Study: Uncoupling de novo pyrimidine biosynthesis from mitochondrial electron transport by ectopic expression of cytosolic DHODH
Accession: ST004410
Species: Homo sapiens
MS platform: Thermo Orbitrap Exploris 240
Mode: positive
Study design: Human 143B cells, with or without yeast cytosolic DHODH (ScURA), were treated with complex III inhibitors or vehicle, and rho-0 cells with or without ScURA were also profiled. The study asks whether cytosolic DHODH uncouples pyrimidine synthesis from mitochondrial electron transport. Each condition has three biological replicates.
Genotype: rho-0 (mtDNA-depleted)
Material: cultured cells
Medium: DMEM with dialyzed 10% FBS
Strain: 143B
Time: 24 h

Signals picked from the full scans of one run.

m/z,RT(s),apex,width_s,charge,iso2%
359.092,448,8.1e4,6,-,-
297.243,448,7.5e4,10,-,-
878.318,448,5.7e4,6,3,-
212.149,448,5.6e4,6,-,-
117.066,448,5.1e4,7,-,-
171.149,449,7.0e5,848,-,-
191.040,449,5.2e5,8,-,-
315.128,449,4.0e5,9,-,-
185.032,449,3.7e5,9,-,-
498.124,449,2.1e5,8,-,-
217.129,449,1.9e5,10,-,-
541.161,449,1.7e5,14,-,-
213.094,449,1.3e5,20,-,-
469.071,449,8.3e4,14,-,-
286.238,449,7.5e4,20,-,-
311.124,449,6.4e4,9,-,-
264.253,449,6.1e4,8,-,-
399.145,449,4.9e4,5,-,-
151.048,450,3.7e5,11,-,-
85.048,450,2.4e5,5,-,-
337.110,450,1.8e5,6,-,-
331.093,450,1.5e5,10,-,-
212.089,450,9.6e4,7,-,-
380.146,450,9.6e4,6,-,-
299.258,450,6.4e4,6,-,-
423.183,450,6.2e4,12,-,-
130.047,451,5.7e5,5,-,-
130.046,451,2.2e5,12,-,-
336.275,451,1.1e5,15,-,-
350.063,451,7.5e4,6,-,-
236.136,451,6.9e4,9,-,-
275.222,451,6.4e4,6,-,-
114.091,452,7.8e5,5,-,-
152.032,452,4.3e5,10,-,-
477.162,452,2.5e5,8,-,-
370.052,452,2.5e5,7,-,-
371.047,452,1.6e5,10,-,-
246.181,452,1.5e5,12,-,-
315.115,452,1.4e5,13,-,-
832.168,452,1.2e5,5,-,-
246.018,452,1.1e5,10,-,-
878.987,452,6.0e4,7,-,-
147.069,453,4.8e5,8,-,-
147.087,453,4.0e5,4,-,-
147.100,453,3.6e5,11,-,-
495.134,453,3.5e5,8,-,-
516.122,453,1.9e5,8,-,-
461.184,453,1.5e5,6,-,-
251.070,453,1.2e5,12,-,-
378.285,453,1.1e5,23,-,-
70.065,453,7.6e4,12,-,-
147.082,454,8.6e5,9,-,-
130.046,454,7.2e5,7,-,-
147.051,454,4.4e5,6,-,-
170.062,454,3.8e5,9,-,-
131.047,454,3.5e5,13,-,-
351.061,454,1.9e5,6,-,-
75.032,454,9.9e4,10,-,-
686.099,455,6.0e5,17,1,-
344.193,455,2.1e5,14,-,-
349.066,455,2.1e5,11,-,-
352.306,455,2.1e5,20,-,-
283.175,455,1.3e5,17,-,-
559.158,455,1.2e5,16,-,-
497.130,455,1.1e5,9,-,-
335.279,455,1.0e5,27,-,-
171.076,456,5.5e5,11,-,-
73.791,456,4.9e5,6,-,-
244.023,456,2.4e5,9,-,-
655.154,456,1.5e5,9,-,-
510.080,456,1.1e5,12,-,-
132.105,457,3.1e5,4,-,-
325.179,457,2.0e5,10,-,-
189.123,457,1.5e5,19,-,-
278.171,457,1.3e5,9,-,-
333.564,457,1.0e5,15,-,-
195.123,457,7.0e5,39,-,-
80.049,457,1.4e5,13,-,-
240.144,457,1.4e5,24,-,-
428.037,457,1.3e5,11,-,-
294.149,457,1.2e5,10,-,-
73.902,457,1.1e5,11,-,-
85.041,457,8.3e4,6,-,-
130.054,458,7.5e5,4,-,-
96.081,458,1.2e5,9,-,-
492.107,458,8.7e4,7,-,-
343.190,459,1.1e6,13,-,-
542.069,459,2.9e5,9,-,-
454.160,459,2.8e5,13,-,-
115.075,459,2.6e5,10,-,-
147.089,459,2.2e5,6,-,-
225.054,459,1.5e5,16,-,-
199.180,459,1.5e5,20,-,-
69.070,459,7.9e4,9,-,-
213.101,459,7.2e4,25,-,-
146.092,460,5.2e5,9,-,-
196.126,460,1.0e5,13,-,-
241.216,460,8.2e4,14,-,-
267.144,460,6.7e4,15,-,-
314.269,460,6.3e4,18,-,-
